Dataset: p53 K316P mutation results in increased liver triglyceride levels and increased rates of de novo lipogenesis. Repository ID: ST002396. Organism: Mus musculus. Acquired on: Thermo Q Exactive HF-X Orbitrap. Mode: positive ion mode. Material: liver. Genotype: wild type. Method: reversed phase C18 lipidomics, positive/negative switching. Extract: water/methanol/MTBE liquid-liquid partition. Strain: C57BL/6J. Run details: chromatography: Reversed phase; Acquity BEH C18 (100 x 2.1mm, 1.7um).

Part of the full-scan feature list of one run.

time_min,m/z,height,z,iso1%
3.40,587.477,6.7e5,-,-
3.40,663.245,4.8e5,-,-
3.42,518.322,2.7e7,1,29
3.42,534.296,7.2e6,1,25
3.42,459.248,6.2e6,1,24
3.42,1013.654,2.1e6,1,55
3.42,630.469,7.3e5,-,-
3.42,444.369,7.2e5,-,-
3.42,258.110,6.4e5,-,-
3.42,668.347,6.1e5,-,-
3.42,595.258,5.4e5,-,-
3.42,365.278,5.3e5,-,-
3.42,550.259,4.8e5,-,-
3.44,991.672,1.2e7,1,60
3.44,478.329,1.0e7,1,28
3.44,507.488,2.2e6,1,28
3.44,313.274,2.0e6,-,-
3.44,1154.620,1.7e6,1,65
3.44,1024.730,1.3e6,1,71
3.44,368.352,1.1e6,-,-
3.44,596.264,1.0e6,-,-
3.44,684.340,1.0e6,-,-
3.44,496.542,6.9e5,-,-
3.44,580.293,6.9e5,-,-
3.44,286.310,6.5e5,-,-
3.44,600.469,5.9e5,-,-
3.44,678.264,5.5e5,-,-
3.44,567.354,5.2e5,-,-
3.44,212.201,4.9e5,-,-
3.44,492.307,4.4e5,-,-
3.46,254.248,2.1e7,1,18
3.46,890.546,1.4e7,1,62
3.46,594.376,1.0e6,-,-
3.46,237.221,1.0e6,-,-
3.46,309.279,8.1e5,-,-
3.46,219.211,7.9e5,-,-
3.46,403.284,7.4e5,-,-
3.46,637.600,4.4e5,-,-
3.46,304.300,4.3e5,-,-
3.49,1290.631,1.5e7,1,87
3.49,1273.604,1.4e7,1,70
3.49,1293.612,3.5e6,1,36
3.49,393.086,3.2e6,1,17
3.49,1294.112,1.8e6,-,-
3.49,1926.930,1.8e6,1,138
3.49,678.332,1.7e6,1,37
3.49,1293.107,1.3e6,-,-
3.49,629.485,1.3e6,-,-
3.49,1611.262,1.2e6,2,136
3.49,641.296,1.2e6,-,-
3.49,1608.780,1.2e6,2,160
3.49,641.511,9.5e5,-,-
3.49,449.149,6.2e5,-,-
3.49,972.981,6.0e5,-,-
3.51,697.362,2.3e7,1,40
3.51,1295.586,2.0e7,1,70
3.51,724.410,1.8e7,1,45
3.51,738.426,1.8e7,1,46
3.51,700.314,1.7e7,1,41
3.51,675.261,1.2e7,1,34
3.51,681.343,6.4e6,1,21
3.51,525.180,6.1e6,1,36
3.51,696.381,4.4e6,-,-
3.51,913.452,3.7e6,1,74
3.51,682.364,3.4e6,1,46
3.51,1931.887,2.9e6,1,124
3.51,736.409,2.5e6,1,35
3.51,710.395,2.2e6,1,44
3.51,1296.090,1.8e6,-,-
3.51,977.435,1.7e6,2,114
3.51,1614.739,1.7e6,-,-
3.51,337.024,1.7e6,-,-
3.51,1311.562,1.6e6,1,76
3.51,1291.133,1.6e6,1,61
3.51,633.518,1.4e6,-,-
3.51,972.481,1.3e6,-,-
3.51,634.499,1.2e6,-,-
3.51,974.959,1.1e6,2,87
3.51,218.694,9.9e5,-,-
3.51,632.484,9.8e5,1,60
3.51,1360.709,8.6e5,1,85
3.51,1374.723,8.4e5,-,-
3.51,1279.613,8.2e5,1,63
3.51,878.545,7.1e5,-,-
3.51,469.118,5.5e5,-,-
3.51,710.361,5.4e5,-,-
3.51,605.487,4.2e5,-,-
3.53,452.373,4.9e6,1,29
3.53,663.492,2.3e6,1,45
3.53,695.357,1.5e6,-,-
3.53,620.392,5.9e5,-,-
3.56,916.562,4.4e6,1,63
3.56,524.361,3.0e6,1,23
3.56,528.393,2.9e6,-,-
3.56,551.381,1.8e6,-,-
3.56,511.388,9.0e5,-,-
3.56,623.500,6.2e5,-,-
3.56,609.520,4.1e5,-,-
3.58,504.345,8.9e5,-,-
3.58,526.431,5.3e5,-,-
